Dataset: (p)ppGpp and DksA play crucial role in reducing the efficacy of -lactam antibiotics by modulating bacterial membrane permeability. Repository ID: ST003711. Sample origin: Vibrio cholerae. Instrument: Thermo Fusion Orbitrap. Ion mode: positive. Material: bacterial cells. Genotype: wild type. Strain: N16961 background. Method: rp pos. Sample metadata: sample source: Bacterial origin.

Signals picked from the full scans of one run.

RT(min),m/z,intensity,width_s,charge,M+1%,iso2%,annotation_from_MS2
0.66,142.948,3.0e5,7,-,-,-,
0.66,305.001,8.8e4,7,-,-,-,
0.69,98.984,8.3e5,9,-,-,-,
0.69,203.053,2.3e5,5,-,-,-,
0.69,147.076,2.2e5,5,-,-,-,C5H10N2O3 [M+H]+
0.69,283.019,2.0e5,9,-,-,-,
0.69,173.021,1.8e5,7,-,-,-,
0.69,90.055,1.4e5,12,-,-,-,
0.69,195.003,1.3e5,5,-,-,-,
0.69,253.008,6.7e4,5,-,-,-,
0.69,150.112,5.0e4,5,-,-,-,
0.72,148.061,2.7e7,5,1,5,1,C5H9NO4 [M+H]+
0.72,130.050,2.7e6,7,1,6,-,
0.72,102.055,5.3e5,5,-,-,-,
0.72,84.045,4.2e5,5,-,-,-,
0.72,118.086,1.4e5,5,-,-,-,
0.72,449.116,9.1e4,5,-,-,-,
0.72,104.071,7.4e4,5,-,-,-,
0.72,237.090,7.0e4,7,-,-,-,
0.75,176.103,1.5e5,9,-,-,-,Citrulline; C6H13N3O3 [M+H]+
0.75,372.106,4.9e4,215,-,-,-,
0.78,490.177,5.9e5,7,-,-,-,
0.78,365.106,3.0e5,7,1,15,-,
0.78,369.150,1.7e5,7,-,-,-,
0.78,381.079,7.5e4,5,-,-,-,
0.78,244.079,6.3e4,7,-,-,-,
0.81,175.071,3.9e5,5,-,-,-,
0.81,235.092,3.8e5,7,-,-,-,
0.81,117.102,2.9e5,7,-,-,-,
0.81,325.113,2.4e5,7,-,-,-,
0.81,204.087,1.5e5,10,-,-,-,
0.81,100.076,1.5e5,7,-,-,-,
0.81,217.082,1.4e5,5,-,-,-,
0.81,608.089,1.3e5,9,-,-,-,
0.81,360.150,1.2e5,7,-,-,-,
0.81,222.097,1.0e5,9,-,-,-,
0.84,131.118,2.3e6,7,-,-,-,C6H15N2O+
0.84,116.071,1.3e6,5,-,-,-,C5H10NO2+
0.84,162.076,9.5e5,9,1,7,-,C6H12NO4+
0.84,325.043,6.7e5,5,1,11,-,
0.84,231.613,6.5e5,5,-,-,-,
0.84,249.108,9.0e4,7,-,-,-,
0.84,144.066,8.5e4,9,-,-,-,
0.84,347.025,7.3e4,19,-,-,-,
0.84,219.098,6.7e4,7,-,-,-,
0.87,137.133,8.7e5,67,-,-,-,
0.87,148.976,5.7e4,9,-,-,-,
0.95,157.011,2.7e5,9,-,-,-,
0.98,170.042,6.4e4,11,-,-,-,
0.98,218.981,6.1e4,11,-,-,-,
0.98,234.954,4.8e4,11,-,-,-,
1.04,291.119,2.2e5,9,-,-,-,
1.04,157.035,1.0e5,9,-,-,-,C4H13O2S2+
1.07,79.021,2.4e6,9,1,2,5,
1.07,101.003,4.8e5,9,-,-,-,
1.07,462.219,1.0e5,9,1,16,-,
1.07,245.113,7.1e4,11,-,-,-,
1.07,277.103,6.2e4,21,-,-,-,
1.07,157.024,5.3e4,18,-,-,-,
1.07,345.065,5.0e4,19,2,25,-,
1.10,247.129,1.0e6,11,1,12,1,
1.10,231.613,3.2e5,11,2,22,-,
1.13,152.057,4.2e5,11,1,6,-,guanine; C5H5N5O [M+H]+
1.13,163.977,1.8e5,58,-,-,-,
1.13,136.062,7.6e4,16,-,-,-,
1.16,242.562,6.7e4,9,-,-,-,
1.16,174.039,5.5e4,9,-,-,-,
1.19,348.071,4.4e6,21,1,11,1,
1.19,118.086,9.6e5,11,1,6,-,
1.19,72.081,2.1e5,11,1,5,-,
1.19,349.067,7.4e4,19,-,-,-,
1.19,217.130,5.7e4,16,-,-,-,
1.19,240.108,4.8e4,7,-,-,-,
1.22,148.097,3.4e5,9,1,6,-,C6H14NO3+
1.22,113.035,1.9e5,9,-,-,-,
1.22,245.063,1.8e5,9,1,9,-,
1.22,130.086,5.8e4,12,-,-,-,
1.25,370.052,1.1e5,21,1,12,-,
1.25,695.134,8.4e4,16,1,21,-,C20H29N10O14P2+
1.28,123.055,4.0e6,9,1,6,-,C6H6N2O [M+H]+
1.28,124.059,2.8e5,5,-,-,-,
1.28,141.959,9.0e4,322,-,-,-,
1.34,124.039,5.5e6,9,1,6,-,
1.40,308.091,1.1e5,12,1,13,-,
1.42,139.050,7.7e4,14,-,-,-,
1.45,150.058,8.0e5,9,1,6,4,Methionine; C5H11NO2S [M+H]+
1.45,133.032,9.6e4,9,-,-,-,C5H9O2S+
1.45,171.026,4.9e4,11,-,-,-,
1.51,364.065,5.9e5,16,1,11,1,
1.51,132.958,1.6e5,56,-,-,-,
1.54,220.082,7.3e4,16,1,17,-,
1.54,245.063,7.1e4,11,-,-,-,
1.63,137.046,1.9e6,11,1,5,-,
1.63,159.028,2.5e5,12,1,6,-,
1.63,295.066,1.9e5,9,-,-,-,C10H8N8NaO2+
1.63,102.970,1.1e5,56,-,-,-,
1.66,153.128,7.3e5,67,-,-,-,
1.66,199.169,2.5e5,65,-,-,-,C12H23O2+
1.66,273.084,1.8e5,9,1,14,-,C10H9N8O2+
1.69,215.016,2.6e5,12,1,6,-,
